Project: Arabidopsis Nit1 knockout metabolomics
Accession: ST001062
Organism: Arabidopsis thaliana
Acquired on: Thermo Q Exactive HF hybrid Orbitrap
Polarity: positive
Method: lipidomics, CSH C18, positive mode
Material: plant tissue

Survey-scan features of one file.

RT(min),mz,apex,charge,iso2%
4.40,822.5654,3.4e6,1,17
4.40,930.6163,1.4e6,1,19
4.40,949.5876,9.7e5,1,-
4.40,759.5036,8.5e5,-,-
4.40,601.4846,6.8e5,-,-
4.40,854.6278,6.0e5,1,-
4.41,935.5723,2.0e6,1,24
4.41,906.6191,6.6e5,1,-
4.41,214.1022,1.1e6,-,-
4.41,300.1450,9.3e5,-,-
4.41,325.2210,7.7e5,-,-
4.41,200.0740,7.0e5,-,-
4.42,785.5187,2.9e6,1,12
4.42,905.5802,2.0e6,1,13
4.42,911.5722,1.6e6,1,-
4.42,771.5024,9.5e5,1,-
4.42,206.0896,7.1e5,-,-
4.43,688.4924,4.8e6,-,-
4.43,236.1679,1.6e6,-,-
4.43,782.4974,1.5e6,1,16
4.43,716.2305,9.4e5,1,56
4.43,799.5257,7.3e5,-,-
4.43,769.4898,6.7e5,1,-
4.44,693.4482,8.2e5,1,-
4.44,451.3577,6.0e5,1,-
4.44,214.0804,1.1e6,-,-
4.44,425.8010,8.3e5,-,-
4.45,700.4928,4.4e6,1,-
4.45,324.2174,3.4e6,-,-
4.45,301.1412,1.2e6,-,-
4.45,156.1134,7.6e5,-,-
4.45,671.4663,5.8e5,1,-
4.46,205.0863,5.0e6,-,-
4.46,770.5800,2.1e6,1,13
4.46,194.1543,1.7e6,-,-
4.46,563.4684,1.6e6,1,-
4.46,719.4635,9.1e5,1,-
4.46,697.4821,8.0e5,1,-
4.46,916.6082,5.7e5,1,-
4.46,762.5546,2.8e6,1,-
4.46,187.0620,7.9e5,-,-
4.46,214.1057,5.5e5,-,-
4.47,561.4878,1.9e6,1,-
4.47,750.5307,1.8e6,1,-
4.47,547.4727,8.5e5,1,-
4.47,867.5279,6.4e5,1,-
4.47,350.2547,6.2e5,-,-
4.48,531.4087,1.8e6,1,-
4.48,395.3315,7.0e5,1,-
4.48,736.5129,6.9e5,1,-
4.48,436.3428,1.0e6,-,-
4.48,366.2645,1.0e6,-,-
4.48,599.5045,9.5e5,-,-
4.48,975.6051,6.8e5,1,-
4.48,607.4346,6.7e5,1,-
4.49,872.6028,3.5e6,1,15
4.49,726.5069,2.0e6,1,-
4.49,698.5017,2.0e6,1,-
4.49,906.6174,1.8e6,1,18
4.49,630.5109,1.3e6,1,-
4.49,543.4932,1.0e6,1,-
4.49,612.5356,9.8e5,1,9
4.49,816.6512,8.4e5,1,12
4.49,187.0578,5.4e5,-,-
4.51,769.5007,4.9e6,1,-
4.51,424.7941,2.3e6,2,-
4.51,970.6479,1.2e6,1,18
4.51,881.5230,7.2e5,1,-
4.51,444.4206,3.1e6,1,4
4.51,786.5050,3.0e6,1,-
4.51,397.3471,2.9e6,1,-
4.51,429.3734,1.9e6,1,-
4.51,812.5818,1.8e6,1,21
4.51,409.3835,1.5e6,1,-
4.51,591.4992,1.5e6,-,-
4.51,426.4102,7.0e5,-,-
4.51,191.1326,6.2e5,-,-
4.52,806.5779,9.0e5,1,-
4.52,159.0306,7.7e5,-,-
4.52,406.7941,6.6e5,2,-
4.53,214.0778,1.3e6,-,-
4.53,232.1199,1.3e6,-,-
4.53,233.1125,5.3e5,-,-
4.53,601.5198,5.1e6,1,9
4.53,878.5773,4.9e6,1,-
4.53,784.5559,3.0e6,1,11
4.53,861.5511,2.3e6,1,-
4.53,445.3681,1.7e6,1,-
4.53,806.5337,1.1e6,1,-
4.53,774.5636,7.0e5,1,-
4.53,616.4946,6.5e5,-,-
4.53,734.5803,6.3e5,-,-
4.54,563.4680,3.3e6,1,-
4.54,689.4967,2.3e6,1,-
4.54,403.7708,1.3e6,2,-
4.54,718.5393,9.1e5,-,-
4.54,307.2272,7.2e5,-,-
4.54,751.5363,5.5e5,-,-
4.55,337.2742,2.7e6,1,-
4.55,571.4722,2.5e6,1,-
4.55,309.2428,2.0e6,-,-
4.55,192.1372,1.6e6,-,-
4.55,192.1426,8.8e5,-,-
4.55,192.3882,7.7e5,-,-
4.56,219.0479,7.7e5,-,-
4.56,768.0473,5.5e5,-,-
4.57,311.2587,1.1e6,-,-
4.58,184.0737,4.1e6,-,-
4.58,756.9337,2.4e6,-,-
4.58,304.2146,1.4e6,-,-
4.58,762.3083,1.6e6,-,-
4.58,125.0000,7.6e5,-,-
4.58,314.2777,7.1e5,-,-
4.60,233.1609,1.5e6,-,-
4.60,233.4048,1.4e6,-,-
4.61,313.2740,5.2e6,-,-
4.61,195.8956,5.0e6,-,-
4.61,573.4881,3.7e6,1,-
4.61,233.1537,2.4e6,-,-
4.61,782.9711,1.5e6,-,-
4.61,850.2545,6.8e5,-,-
4.62,782.1606,1.1e6,-,-
4.63,937.5868,4.0e6,1,-
4.63,786.5313,4.0e6,1,-
4.63,804.5534,2.7e6,1,-
4.63,570.5105,2.6e6,1,-
4.63,750.5650,2.1e6,1,-
4.63,891.5641,1.2e6,-,-
4.63,689.4970,1.0e6,-,-
4.63,589.5197,8.0e5,-,-
4.64,413.8018,4.1e6,2,-
4.64,726.5077,8.3e5,-,-
4.64,712.4929,7.7e5,-,-
4.64,339.2901,6.4e5,-,-
4.65,806.5329,2.2e6,1,-
4.65,153.8719,9.0e5,-,-
4.65,781.5589,6.8e5,-,-
4.66,198.6469,4.4e6,-,-
4.66,198.8917,3.2e6,-,-
4.66,777.5529,3.0e6,1,-
4.66,821.5895,2.4e6,-,-
4.66,198.8976,2.0e6,-,-
4.66,184.6289,1.0e6,-,-
4.67,137.3694,1.4e6,-,-
4.67,137.3727,9.0e5,-,-
4.67,206.0896,7.3e5,-,-
4.67,815.5075,8.2e5,-,-
4.67,311.2587,6.4e5,-,-
4.68,677.6026,9.4e5,1,-
4.68,696.6166,6.1e5,-,-
4.69,743.4852,2.1e6,-,-
4.69,767.5657,1.0e6,-,-
4.69,186.1352,7.7e5,-,-
4.69,179.1434,6.6e5,-,-
4.69,426.8095,5.9e5,-,-
4.69,801.5408,3.0e6,1,-
4.69,919.5598,1.4e6,1,-
4.69,179.1387,9.3e5,-,-
4.69,852.6104,7.9e5,-,-
4.69,601.5195,6.5e5,-,-
4.70,726.5316,9.1e5,1,-
4.70,404.7782,5.6e5,-,-
4.71,681.4733,1.3e6,1,-
4.71,214.1015,1.1e6,-,-
4.71,769.4999,8.9e5,-,-
4.73,864.6201,9.4e5,-,-
4.73,178.6236,5.4e6,-,-
4.73,573.4879,3.9e6,1,-
4.73,178.6287,3.6e6,-,-
4.73,178.8743,2.3e6,-,-
4.73,768.5571,2.0e6,1,-
4.73,736.4911,1.7e6,1,-
4.73,178.8794,1.4e6,-,-
4.73,191.1327,7.3e5,-,-
4.73,209.0811,6.4e5,-,-
4.73,143.8733,6.1e5,-,-
4.73,202.1429,5.9e5,-,-
4.73,191.1379,5.8e5,-,-
4.75,185.1275,3.5e6,2,-
4.75,185.3783,1.6e6,-,-
4.75,185.3835,1.0e6,-,-
4.75,984.6636,4.9e6,1,22
4.75,185.1328,2.3e6,2,-
4.75,570.4399,1.6e6,-,-
4.75,706.5388,1.3e6,1,-
4.75,600.5077,8.0e5,-,-
4.76,754.5390,2.7e6,1,-
4.77,860.6035,9.3e5,-,-
4.77,569.4360,4.4e6,-,-
4.77,762.5045,4.1e6,1,-
4.77,641.5147,2.6e6,1,26
4.77,854.5758,2.5e6,1,16
4.77,150.0269,2.1e6,-,-
4.77,989.6182,1.9e6,1,28
4.77,599.5035,1.9e6,-,-
4.77,578.5222,1.7e6,-,-
4.77,426.3038,1.4e6,-,-
4.77,837.5496,1.2e6,-,-
4.77,907.5599,1.0e6,1,-
4.77,543.4934,7.3e5,-,-
4.77,882.6160,7.1e5,-,-
4.77,826.5962,6.9e5,1,-
4.77,848.6250,5.9e5,-,-
4.77,689.4967,5.8e5,-,-
4.78,366.2644,1.1e6,1,-
4.79,214.0778,1.3e6,-,-
4.79,159.0305,8.1e5,-,-
4.79,838.5570,1.1e6,1,-
4.79,350.2548,6.2e5,-,-
4.80,903.5646,2.3e6,1,20
4.80,760.5950,2.1e6,1,16
4.80,923.5156,2.1e6,1,39
4.80,909.5387,2.1e6,1,34
4.80,236.1679,1.6e6,1,-
4.80,799.5342,1.4e6,1,14
4.80,892.6081,9.8e5,1,-
4.80,887.5708,7.7e5,1,-
4.80,797.5196,7.5e5,1,-
4.80,478.3900,7.2e5,1,-
4.80,937.5890,7.1e5,1,32
4.80,712.4932,6.8e5,1,-
4.80,769.4888,5.8e5,-,-
4.81,773.5186,1.9e6,1,16
4.81,214.0804,1.3e6,-,-
4.81,603.5009,5.9e5,-,-
4.81,205.0863,5.5e6,1,-
4.81,690.5083,4.4e6,1,10
4.81,324.2174,3.7e6,1,-
4.81,722.5558,2.4e6,1,10
4.81,301.1412,1.2e6,1,-
4.81,395.3677,9.8e5,1,-
4.81,436.3427,9.2e5,1,-
4.81,217.0889,8.7e5,-,-
4.81,695.4641,6.1e5,1,-
4.82,700.5737,4.8e6,1,15
4.82,905.5077,3.5e6,1,38
4.82,216.0949,7.7e5,-,-
4.82,724.4898,6.8e5,1,-
4.84,864.5884,2.1e6,1,18
4.84,411.3627,4.2e6,1,6
4.84,744.5627,2.9e6,1,-
4.84,749.5184,1.5e6,1,-
4.84,300.1450,9.8e5,-,-
4.84,883.5381,9.1e5,1,-
4.84,405.7857,6.6e5,2,-
4.84,920.5626,6.5e5,1,-
4.84,828.6878,6.3e5,1,-
4.84,810.5631,6.3e5,1,27
4.84,183.1354,6.1e5,-,-
4.85,745.5005,4.3e6,1,12
4.85,156.1134,9.5e5,-,-
4.85,769.5806,5.4e5,-,-
4.86,792.5544,2.3e6,1,-
4.86,908.6321,2.0e6,1,16
4.86,913.5879,1.8e6,1,18
4.86,192.6391,1.1e6,-,-
4.86,192.6447,6.5e5,-,-
4.87,766.5391,4.6e6,1,-
4.87,891.5643,4.5e6,1,17
4.87,851.6006,3.6e6,1,7
4.87,695.6137,1.2e6,-,-
4.87,869.5439,7.9e5,-,-
4.87,965.6026,6.4e5,1,-
4.87,214.0742,5.6e5,-,-
4.88,425.8019,2.4e6,-,-
4.88,416.3652,9.8e5,1,-
4.88,258.0980,5.3e5,-,-
4.89,951.6023,5.3e6,1,19
4.89,946.6477,4.8e6,1,20
4.89,554.5152,4.2e6,1,9
4.89,604.4950,1.7e6,1,-
4.89,696.6181,5.7e5,-,-
4.89,870.5476,5.5e5,1,-
4.89,429.3732,1.2e6,-,-
4.89,885.5485,9.8e5,1,24
4.89,200.0740,7.2e5,-,-
4.89,281.1653,5.7e5,-,-
4.90,863.5656,1.8e6,1,15
4.90,214.1014,9.5e5,-,-
4.91,880.5926,3.5e6,1,19
4.91,786.5736,1.4e6,1,19
4.91,800.6562,8.9e5,1,-
4.91,771.5155,4.8e6,1,13
4.91,404.7785,2.6e6,2,-
4.91,808.5496,2.6e6,1,-
4.91,794.5917,2.6e6,1,-
4.91,816.6513,1.5e6,1,-
4.91,765.6192,1.5e6,1,24
4.91,728.5245,1.3e6,-,-
4.91,445.3682,6.3e5,-,-
4.91,977.6180,5.9e5,1,-
4.92,808.5941,4.5e6,1,17
4.92,747.6088,3.8e6,1,22
4.92,813.5502,1.0e6,1,-
4.92,972.6632,7.1e5,1,-
4.92,775.5332,7.0e5,1,-
4.93,903.5638,1.4e6,1,25
4.93,572.5257,1.1e6,1,-
4.93,159.0112,6.1e5,-,-
4.94,466.5352,2.2e6,1,-
4.94,563.5041,1.8e6,1,-
4.94,753.5489,6.5e5,-,-
4.94,740.5226,5.8e5,-,-
4.95,216.0960,9.4e5,-,-
4.96,769.5645,1.6e6,2,-
4.96,752.5468,1.5e6,-,-
4.97,184.0736,5.0e6,-,-
4.97,311.2587,2.6e6,-,-
4.97,758.1946,2.6e6,2,-
4.97,190.1459,1.9e6,-,-
4.97,752.8558,1.5e6,-,-
4.97,125.0000,1.3e6,-,-
4.97,747.4302,1.1e6,-,-
4.97,769.9616,7.5e5,-,-
4.97,233.9088,7.0e5,-,-
4.99,304.2116,1.7e6,-,-
4.99,233.6646,7.0e5,-,-
4.99,575.5045,4.9e6,1,-
4.99,718.5952,3.8e6,-,-
4.99,593.5145,2.2e6,1,-
4.99,233.6575,1.4e6,-,-
5.01,718.5844,3.8e6,1,-
5.01,339.2900,2.1e6,-,-
5.01,900.6333,1.4e6,-,-
5.01,765.6189,1.4e6,1,-
5.01,748.6117,1.3e6,1,-
5.01,309.2430,1.3e6,-,-
5.01,887.4946,1.1e6,-,-
5.01,263.2371,7.9e5,-,-
5.02,788.5964,2.8e6,-,-
5.02,747.6087,1.6e6,-,-
5.02,923.5183,1.6e6,1,-
5.02,800.6552,1.6e6,1,-
5.02,783.5732,7.2e5,-,-
5.03,536.1662,3.4e6,-,-
5.03,537.1665,1.9e6,1,-
5.03,405.2804,5.8e5,-,-
5.04,573.4884,5.1e6,1,-
5.04,808.5474,4.9e6,1,16
5.04,196.1487,4.3e6,2,-
5.04,196.3937,3.3e6,-,-
5.04,192.6412,2.8e6,-,-
5.04,196.3995,2.1e6,-,-
5.04,192.6468,1.8e6,-,-
5.04,192.8920,1.4e6,-,-
5.04,192.8974,9.3e5,-,-
5.04,784.1922,7.0e5,-,-
5.04,688.4924,6.7e5,-,-
5.04,814.5597,5.9e5,-,-
5.05,960.6630,4.7e6,1,16
5.05,754.5379,1.8e6,1,-
5.05,753.5530,1.6e6,-,-
5.05,383.3676,1.1e6,-,-
5.05,791.5068,1.1e6,-,-
5.05,720.5554,1.1e6,1,-
5.05,261.2218,8.6e5,-,-
5.05,599.5043,2.8e6,-,-
5.05,909.5386,2.4e6,-,-
5.05,619.5218,1.8e6,-,-
5.05,199.1449,1.3e6,-,-
5.05,608.5261,1.2e6,-,-
5.05,911.5426,8.7e5,1,-
5.05,601.5170,5.8e5,-,-
5.07,444.4204,1.5e6,1,-
5.07,427.3943,5.7e5,-,-
5.07,910.5423,2.1e6,-,-
5.07,792.5757,1.2e6,1,-
5.07,600.5076,1.1e6,-,-
5.07,199.1508,7.5e5,-,-
5.08,925.5335,4.6e6,1,40
5.08,824.6266,4.2e6,1,17
5.08,903.5653,1.6e6,1,19
5.08,339.2899,1.5e6,1,-
5.08,615.2461,1.4e6,1,21
5.08,817.5235,1.3e6,1,23
5.08,760.2027,1.3e6,1,57
5.08,366.2643,1.2e6,1,-
5.08,603.5352,1.2e6,1,-
5.08,823.6053,1.2e6,-,-
5.08,965.6178,9.5e5,1,-
5.08,905.5071,8.7e5,1,-
5.08,907.5194,7.7e5,1,-
5.08,395.3681,7.6e5,-,-
5.08,796.5078,7.5e5,-,-
5.08,199.3958,6.7e5,-,-
5.08,478.3901,5.3e5,-,-
5.08,657.2928,5.3e5,-,-
5.09,324.2173,3.2e6,1,-
5.09,236.1680,1.3e6,-,-
5.09,436.3429,7.9e5,1,-
5.09,301.1411,7.9e5,-,-
5.09,206.0896,7.6e5,-,-
5.09,187.0619,6.9e5,-,-
5.10,429.3734,9.2e5,1,-
5.10,217.0890,9.1e5,-,-
5.11,744.5551,4.3e6,1,-
5.11,738.5053,3.8e6,1,14
5.11,586.4390,6.2e5,-,-
5.12,925.2710,8.4e5,1,46
5.12,924.2706,8.3e5,-,-
